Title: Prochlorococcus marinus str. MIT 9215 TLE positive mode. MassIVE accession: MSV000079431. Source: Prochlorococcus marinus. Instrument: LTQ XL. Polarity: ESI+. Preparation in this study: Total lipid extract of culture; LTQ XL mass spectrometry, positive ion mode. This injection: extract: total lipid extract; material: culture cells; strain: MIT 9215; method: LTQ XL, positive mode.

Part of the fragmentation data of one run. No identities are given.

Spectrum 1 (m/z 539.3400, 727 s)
277.146 (224)
281.048 (170)
283.162 (293)
285.270 (559)
311.361 (466)
446.480 (151)
479.196 (152)
504.977 (188)
520.675 (901)
521.624 (999)

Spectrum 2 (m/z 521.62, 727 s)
223.167 (109)
281.046 (568)
282.049 (331)
283.129 (959)
284.152 (126)
300.934 (135)
495.210 (79)
502.593 (200)
504.978 (999)
505.909 (172)

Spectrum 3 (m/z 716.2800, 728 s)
285.208 (999)
309.238 (486)
518.536 (241)
519.434 (368)
535.812 (178)
536.602 (270)
537.453 (447)
623.506 (150)
697.201 (145)
699.338 (180)

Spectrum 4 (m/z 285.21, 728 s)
80.978 (202)
95.000 (589)
109.113 (200)
111.111 (204)
122.969 (999)
125.082 (128)
136.122 (281)
149.967 (131)
183.984 (144)
192.114 (364)

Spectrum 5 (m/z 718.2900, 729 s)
285.224 (999)
286.304 (155)
309.266 (110)
310.245 (74)
311.339 (567)
521.571 (306)
537.122 (113)
537.797 (93)
538.479 (263)
539.187 (673)

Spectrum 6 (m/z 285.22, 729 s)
80.969 (253)
94.982 (539)
96.923 (156)
102.947 (157)
108.996 (497)
111.088 (193)
123.071 (475)
137.097 (168)
211.062 (586)
229.240 (999)

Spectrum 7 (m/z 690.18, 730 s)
283.296 (513)
285.207 (809)
493.500 (248)
509.675 (179)
510.970 (999)
549.580 (117)
657.193 (95)
671.240 (175)
672.322 (197)
673.116 (111)

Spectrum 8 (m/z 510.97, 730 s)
209.225 (207)
211.092 (287)
227.244 (199)
228.169 (59)
229.146 (216)
283.221 (999)
285.191 (610)
439.283 (115)
492.506 (881)
493.497 (615)

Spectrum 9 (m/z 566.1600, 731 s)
309.757 (41)
371.140 (42)
505.285 (88)
506.272 (76)
507.292 (102)
509.317 (48)
531.387 (999)
547.273 (229)
548.359 (255)
549.281 (229)

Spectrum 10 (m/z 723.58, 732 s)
469.272 (999)
470.319 (269)
494.503 (44)
495.310 (340)
496.317 (90)
663.385 (37)

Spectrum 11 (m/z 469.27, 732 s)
185.067 (610)
186.052 (160)
240.961 (996)
242.064 (101)
243.108 (999)
244.098 (178)
255.237 (113)
258.905 (158)
365.348 (150)
413.106 (56)

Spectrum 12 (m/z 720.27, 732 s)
285.208 (742)
286.243 (450)
311.324 (554)
312.378 (410)
467.444 (165)
469.451 (391)
493.378 (183)
522.518 (292)
539.182 (526)
540.149 (999)

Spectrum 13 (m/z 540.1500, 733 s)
211.145 (87)
212.132 (87)
219.237 (112)
229.162 (288)
254.851 (143)
285.260 (863)
311.223 (979)
312.171 (477)
521.475 (947)
522.576 (999)

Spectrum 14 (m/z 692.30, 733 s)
283.231 (359)
284.255 (275)
285.254 (761)
286.222 (501)
467.312 (336)
494.425 (264)
511.183 (466)
512.164 (999)
657.138 (984)
673.410 (150)

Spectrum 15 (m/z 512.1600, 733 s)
209.222 (107)
210.147 (107)
211.071 (99)
227.246 (118)
229.078 (198)
283.303 (200)
284.272 (509)
286.284 (276)
493.580 (238)
494.508 (999)

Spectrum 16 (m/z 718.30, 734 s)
285.208 (999)
286.294 (140)
309.293 (108)
310.265 (66)
311.322 (539)
520.460 (117)
521.535 (294)
537.429 (89)
538.896 (953)
700.248 (41)

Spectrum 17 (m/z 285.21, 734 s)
80.989 (444)
95.028 (665)
97.073 (323)
108.971 (776)
110.006 (120)
111.130 (289)
123.050 (415)
137.083 (262)
211.178 (483)
229.113 (999)

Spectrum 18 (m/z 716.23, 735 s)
283.265 (174)
285.241 (999)
309.186 (444)
518.506 (328)
519.533 (380)
535.796 (320)
536.670 (631)
537.531 (315)
622.425 (181)
623.484 (285)

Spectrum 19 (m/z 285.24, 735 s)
80.965 (409)
94.898 (564)
102.981 (133)
109.076 (826)
117.051 (165)
123.146 (525)
124.919 (127)
137.046 (316)
211.151 (707)
229.183 (999)

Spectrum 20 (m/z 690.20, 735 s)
283.197 (628)
285.310 (999)
493.505 (338)
509.391 (107)
510.348 (242)
511.210 (707)
549.558 (91)
671.536 (105)
672.418 (90)
673.277 (94)

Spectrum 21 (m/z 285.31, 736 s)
78.930 (149)
80.983 (369)
95.004 (738)
97.054 (406)
108.983 (502)
111.106 (213)
122.991 (663)
137.096 (294)
211.236 (519)
229.147 (999)

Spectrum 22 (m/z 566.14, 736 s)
453.212 (64)
505.202 (105)
506.338 (121)
507.322 (104)
508.249 (66)
530.419 (89)
531.432 (999)
547.516 (150)
548.284 (223)
549.211 (239)

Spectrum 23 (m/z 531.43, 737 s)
179.024 (378)
192.943 (351)
197.250 (192)
215.112 (999)
267.273 (129)
274.704 (139)
473.281 (204)
513.256 (559)
514.436 (149)
523.135 (186)

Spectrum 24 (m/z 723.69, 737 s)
469.321 (999)
470.321 (283)
494.444 (36)
495.324 (369)
496.362 (82)
663.322 (51)

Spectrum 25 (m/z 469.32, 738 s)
185.005 (999)
202.908 (250)
241.142 (464)
242.030 (118)
243.211 (709)
243.993 (113)
259.081 (142)
333.312 (226)
395.463 (68)
413.301 (59)

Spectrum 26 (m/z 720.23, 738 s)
285.236 (950)
286.255 (414)
311.274 (575)
312.298 (365)
469.443 (416)
493.422 (198)
521.488 (182)
522.576 (312)
539.213 (645)
540.147 (999)

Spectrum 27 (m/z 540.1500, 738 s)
211.055 (67)
229.157 (142)
237.253 (44)
238.165 (67)
285.265 (863)
286.215 (203)
311.267 (999)
312.355 (511)
521.452 (567)
522.539 (770)

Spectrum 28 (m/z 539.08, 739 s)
277.127 (310)
281.133 (157)
283.092 (187)
285.206 (229)
311.245 (167)
445.367 (285)
479.201 (311)
505.013 (235)
519.488 (501)
520.939 (999)

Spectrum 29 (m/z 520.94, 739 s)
223.148 (80)
281.023 (821)
282.128 (347)
283.174 (975)
299.141 (96)
446.479 (85)
461.369 (89)
484.568 (77)
503.771 (84)
505.045 (999)

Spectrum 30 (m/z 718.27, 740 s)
285.226 (999)
286.300 (187)
309.269 (99)
310.264 (80)
311.283 (633)
520.601 (126)
521.622 (317)
537.111 (126)
538.133 (223)
539.135 (864)

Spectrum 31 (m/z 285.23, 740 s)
80.896 (422)
95.091 (586)
96.995 (294)
109.024 (695)
111.034 (350)
123.090 (462)
137.158 (263)
211.135 (570)
229.178 (999)
230.102 (114)

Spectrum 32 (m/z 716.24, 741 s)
283.267 (128)
285.232 (999)
309.268 (478)
518.490 (217)
519.422 (302)
536.361 (356)
537.243 (489)
623.451 (270)
697.030 (158)
699.269 (122)

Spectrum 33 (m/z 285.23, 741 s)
80.988 (112)
83.051 (91)
95.115 (492)
97.028 (312)
109.033 (523)
111.095 (104)
123.011 (159)
137.127 (272)
211.195 (345)
229.158 (999)

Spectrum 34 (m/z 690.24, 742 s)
283.210 (522)
285.165 (999)
286.238 (60)
467.319 (61)
493.440 (334)
510.277 (166)
511.080 (956)
549.435 (63)
671.459 (97)
672.501 (120)

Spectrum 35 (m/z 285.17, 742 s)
81.063 (343)
95.069 (474)
96.875 (291)
102.926 (111)
109.017 (382)
110.984 (285)
123.075 (327)
137.097 (316)
211.249 (293)
229.265 (999)

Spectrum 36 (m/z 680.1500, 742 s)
619.041 (215)
620.245 (198)
622.252 (85)
642.995 (86)
644.147 (999)
647.262 (302)
648.330 (244)
661.370 (590)
662.407 (86)
663.388 (94)

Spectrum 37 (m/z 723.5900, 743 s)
469.349 (999)
470.358 (240)
494.498 (33)
495.347 (375)
496.344 (94)
663.390 (36)
664.395 (30)

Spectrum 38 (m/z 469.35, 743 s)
185.101 (759)
186.030 (66)
203.034 (132)
241.115 (183)
243.040 (999)
244.149 (101)
259.161 (166)
333.337 (162)
413.342 (111)
422.983 (74)

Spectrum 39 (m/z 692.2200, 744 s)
283.253 (282)
284.202 (257)
285.228 (588)
286.245 (446)
467.356 (169)
494.470 (263)
511.144 (205)
512.077 (999)
657.158 (719)
673.500 (135)

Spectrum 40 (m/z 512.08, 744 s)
209.142 (86)
211.168 (113)
228.187 (80)
229.255 (154)
283.233 (399)
284.311 (381)
285.306 (343)
286.298 (435)
493.447 (338)
494.538 (999)

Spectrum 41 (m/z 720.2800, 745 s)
285.241 (707)
286.244 (465)
311.222 (476)
312.302 (398)
467.301 (149)
469.319 (368)
493.342 (170)
522.528 (288)
539.267 (388)
540.193 (999)

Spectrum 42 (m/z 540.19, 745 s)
211.158 (64)
229.147 (203)
230.233 (92)
237.262 (137)
285.301 (718)
286.357 (319)
311.205 (999)
312.221 (431)
521.485 (249)
522.547 (696)

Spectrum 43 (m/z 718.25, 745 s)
285.187 (999)
286.242 (159)
309.261 (143)
311.281 (467)
519.434 (85)
520.497 (135)
521.550 (261)
537.312 (219)
538.915 (782)
683.451 (49)

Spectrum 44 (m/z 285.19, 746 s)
80.999 (288)
95.041 (645)
96.992 (296)
109.057 (443)
111.018 (182)
123.060 (505)
137.104 (181)
211.232 (346)
229.250 (999)
230.229 (221)

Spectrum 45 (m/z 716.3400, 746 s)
283.261 (135)
285.297 (999)
309.207 (495)
518.526 (269)
519.480 (352)
535.738 (283)
536.539 (512)
537.461 (482)
623.500 (249)
697.225 (135)

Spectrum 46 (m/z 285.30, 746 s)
79.029 (181)
80.998 (371)
94.986 (568)
102.974 (153)
109.034 (427)
111.030 (156)
123.008 (435)
137.008 (130)
211.028 (451)
229.176 (999)

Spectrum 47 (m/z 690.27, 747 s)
283.180 (512)
285.287 (999)
493.529 (335)
509.513 (38)
510.383 (221)
511.219 (815)
549.432 (74)
658.351 (35)
671.430 (93)
672.629 (120)

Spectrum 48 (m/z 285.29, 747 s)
80.913 (299)
95.048 (462)
97.029 (181)
102.967 (112)
109.004 (550)
111.091 (205)
122.997 (317)
137.079 (293)
211.134 (408)
229.208 (999)

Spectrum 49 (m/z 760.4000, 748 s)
535.540 (227)
563.508 (495)
581.095 (425)
637.780 (220)
639.769 (999)
640.740 (227)
723.435 (170)
741.290 (240)
742.343 (148)
743.074 (371)

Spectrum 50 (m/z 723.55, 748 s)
469.309 (999)
470.277 (258)
494.342 (33)
495.309 (381)
496.371 (92)
663.456 (51)

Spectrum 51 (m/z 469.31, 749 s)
185.050 (845)
186.053 (170)
202.935 (222)
240.973 (477)
243.097 (999)
259.034 (265)
326.299 (103)
333.286 (815)
411.217 (61)
413.326 (137)

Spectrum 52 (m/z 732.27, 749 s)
285.273 (84)
535.394 (999)
552.248 (48)
553.151 (156)
671.315 (67)
697.352 (107)
699.302 (54)
713.175 (98)
714.254 (116)
715.147 (107)

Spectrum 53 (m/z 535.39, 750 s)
155.107 (64)
189.058 (201)
197.156 (83)
225.095 (336)
251.282 (301)
285.245 (220)
327.384 (164)
353.275 (145)
365.223 (999)
493.593 (68)

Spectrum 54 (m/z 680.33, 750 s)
605.289 (72)
619.223 (287)
620.358 (75)
623.382 (110)
644.186 (999)
647.214 (501)
648.171 (239)
661.416 (591)
662.481 (122)
663.442 (149)

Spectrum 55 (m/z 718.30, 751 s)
285.269 (928)
286.282 (181)
309.300 (115)
310.289 (91)
311.354 (566)
519.656 (68)
520.483 (92)
521.511 (269)
537.188 (85)
538.849 (999)

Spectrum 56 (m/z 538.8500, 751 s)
211.190 (175)
229.232 (131)
237.182 (99)
285.259 (897)
309.219 (71)
310.386 (92)
311.356 (756)
519.610 (206)
520.456 (755)
521.434 (999)

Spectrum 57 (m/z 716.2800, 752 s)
283.281 (231)
285.342 (999)
309.211 (593)
518.498 (401)
519.531 (353)
535.348 (261)
536.434 (489)
537.432 (537)
623.413 (388)
697.188 (194)

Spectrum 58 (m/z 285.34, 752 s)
81.034 (254)
94.973 (950)
96.971 (311)
109.108 (822)
111.038 (290)
117.101 (428)
122.978 (617)
187.077 (251)
211.201 (696)
229.232 (999)

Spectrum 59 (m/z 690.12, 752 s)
283.200 (544)
285.262 (999)
447.302 (182)
493.585 (340)
511.034 (950)
549.520 (292)
604.483 (202)
657.199 (189)
671.601 (338)
672.518 (332)

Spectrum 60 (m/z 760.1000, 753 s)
535.423 (304)
563.532 (222)
581.272 (165)
637.839 (162)
639.816 (999)
723.436 (171)
727.361 (149)
728.270 (170)
741.256 (197)
742.295 (340)
